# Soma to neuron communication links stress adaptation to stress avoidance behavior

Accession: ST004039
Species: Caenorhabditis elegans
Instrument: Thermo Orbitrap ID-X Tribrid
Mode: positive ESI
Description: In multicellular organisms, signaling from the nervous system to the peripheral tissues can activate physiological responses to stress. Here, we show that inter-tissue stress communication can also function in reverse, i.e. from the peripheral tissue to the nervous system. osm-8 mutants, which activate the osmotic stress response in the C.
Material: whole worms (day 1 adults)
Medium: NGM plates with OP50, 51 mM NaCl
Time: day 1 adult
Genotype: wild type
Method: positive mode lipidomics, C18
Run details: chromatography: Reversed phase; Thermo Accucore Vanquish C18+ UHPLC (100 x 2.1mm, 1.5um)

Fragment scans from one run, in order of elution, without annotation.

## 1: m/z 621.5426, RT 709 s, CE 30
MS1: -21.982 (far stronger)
{"msms": [[552.997,367],[621.540,999]]}

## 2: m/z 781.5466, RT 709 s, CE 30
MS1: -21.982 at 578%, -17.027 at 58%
{"msms": [[184.074,999],[354.310,414],[462.179,248],[613.518,389],[635.395,256],[639.520,331],[640.529,804]]}

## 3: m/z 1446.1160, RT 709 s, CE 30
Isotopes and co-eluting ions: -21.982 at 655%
{"msms": [[157.371,608],[184.073,999]]}

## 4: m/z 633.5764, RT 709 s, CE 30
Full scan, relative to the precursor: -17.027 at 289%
{"msms": [[110.005,802],[136.914,716],[195.808,791],[340.257,999],[427.479,839],[506.193,785]]}

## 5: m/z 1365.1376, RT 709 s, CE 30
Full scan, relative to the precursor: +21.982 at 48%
{"msms": [[168.028,246],[184.073,999],[217.840,244],[338.977,239]]}

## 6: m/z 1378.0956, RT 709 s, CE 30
{"msms": [[155.128,865],[184.177,933],[473.564,970],[513.335,999]]}

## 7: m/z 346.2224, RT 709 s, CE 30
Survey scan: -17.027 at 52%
{"msms": [[52.068,787],[58.918,829],[65.714,775],[85.417,860],[94.818,789],[97.064,871],[206.569,999]]}

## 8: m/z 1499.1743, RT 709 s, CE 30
{"msms": [[184.073,999],[185.076,15],[198.089,13],[746.569,50],[753.613,64],[1499.177,15]]}

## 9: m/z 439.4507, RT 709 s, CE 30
{"msms": [[89.051,872],[89.264,996],[211.914,999]]}

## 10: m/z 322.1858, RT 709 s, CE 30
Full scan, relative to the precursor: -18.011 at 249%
{"msms": [[53.656,999],[54.718,893],[83.763,821],[105.353,928],[118.310,816]]}

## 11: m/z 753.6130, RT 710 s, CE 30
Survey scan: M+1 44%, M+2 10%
{"msms": [[86.096,24],[124.999,11],[184.073,999],[185.076,14],[753.612,18]]}

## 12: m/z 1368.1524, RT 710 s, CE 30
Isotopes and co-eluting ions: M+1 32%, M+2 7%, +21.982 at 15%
{"msms": [[156.861,690],[184.073,999],[194.373,633],[203.384,834]]}

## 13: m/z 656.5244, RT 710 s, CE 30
{"msms": [[113.060,999],[173.081,533],[182.875,200],[335.257,241],[594.450,216]]}

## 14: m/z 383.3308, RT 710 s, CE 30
{"msms": [[54.199,257],[128.961,237],[162.645,213],[183.222,296],[383.332,999]]}

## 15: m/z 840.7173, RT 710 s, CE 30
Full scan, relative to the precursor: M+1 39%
{"msms": [[97.485,332],[184.073,999],[537.052,333],[652.614,371]]}

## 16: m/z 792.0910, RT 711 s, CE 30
{"msms": [[86.096,170],[146.982,196],[162.956,139],[184.073,999],[647.491,59],[651.538,118],[724.049,65],[732.510,69]]}

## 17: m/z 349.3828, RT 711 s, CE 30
{"msms": [[185.313,999],[296.591,872]]}

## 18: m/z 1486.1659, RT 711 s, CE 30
{"msms": [[184.073,999],[185.076,60],[294.105,51],[462.435,43],[754.615,79],[826.959,43],[1250.118,43]]}

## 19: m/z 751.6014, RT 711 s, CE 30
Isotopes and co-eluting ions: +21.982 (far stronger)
{"msms": [[86.096,26],[125.000,11],[184.073,999]]}

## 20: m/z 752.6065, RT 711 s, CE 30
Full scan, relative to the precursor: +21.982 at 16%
{"msms": [[86.096,26],[124.999,14],[184.073,999]]}

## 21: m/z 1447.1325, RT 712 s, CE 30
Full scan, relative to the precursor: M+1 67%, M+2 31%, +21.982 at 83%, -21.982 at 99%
{"msms": [[184.076,985],[201.584,998],[214.364,938],[439.269,999]]}

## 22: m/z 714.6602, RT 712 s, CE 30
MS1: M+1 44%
{"msms": [[93.992,446],[102.128,999],[230.264,530],[374.051,431],[447.335,480],[698.653,453]]}

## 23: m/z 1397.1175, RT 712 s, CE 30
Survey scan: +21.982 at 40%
{"msms": [[184.073,999],[230.344,521],[339.944,523]]}

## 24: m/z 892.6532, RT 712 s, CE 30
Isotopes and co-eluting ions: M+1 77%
{"msms": [[184.073,999],[289.859,117],[604.904,141]]}

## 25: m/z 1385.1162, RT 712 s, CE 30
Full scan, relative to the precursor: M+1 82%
{"msms": [[157.126,718],[184.073,999],[208.199,591],[236.743,669],[316.350,718],[790.027,768]]}

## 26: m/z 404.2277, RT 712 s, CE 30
{"msms": [[50.613,999],[207.296,868]]}

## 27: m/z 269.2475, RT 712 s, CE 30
{"msms": [[57.457,986],[83.146,999]]}

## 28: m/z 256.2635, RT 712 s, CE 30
{"msms": [[60.549,256],[76.263,252],[80.709,231],[109.816,258],[171.397,248],[256.264,999]]}

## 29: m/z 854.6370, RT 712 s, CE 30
{"msms": [[184.074,999],[186.364,201],[254.438,180],[560.975,214]]}

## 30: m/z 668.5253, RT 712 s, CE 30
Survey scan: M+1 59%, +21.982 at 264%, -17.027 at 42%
{"msms": [[131.187,665],[140.558,713],[244.573,664],[287.730,738],[345.053,746],[349.278,999]]}
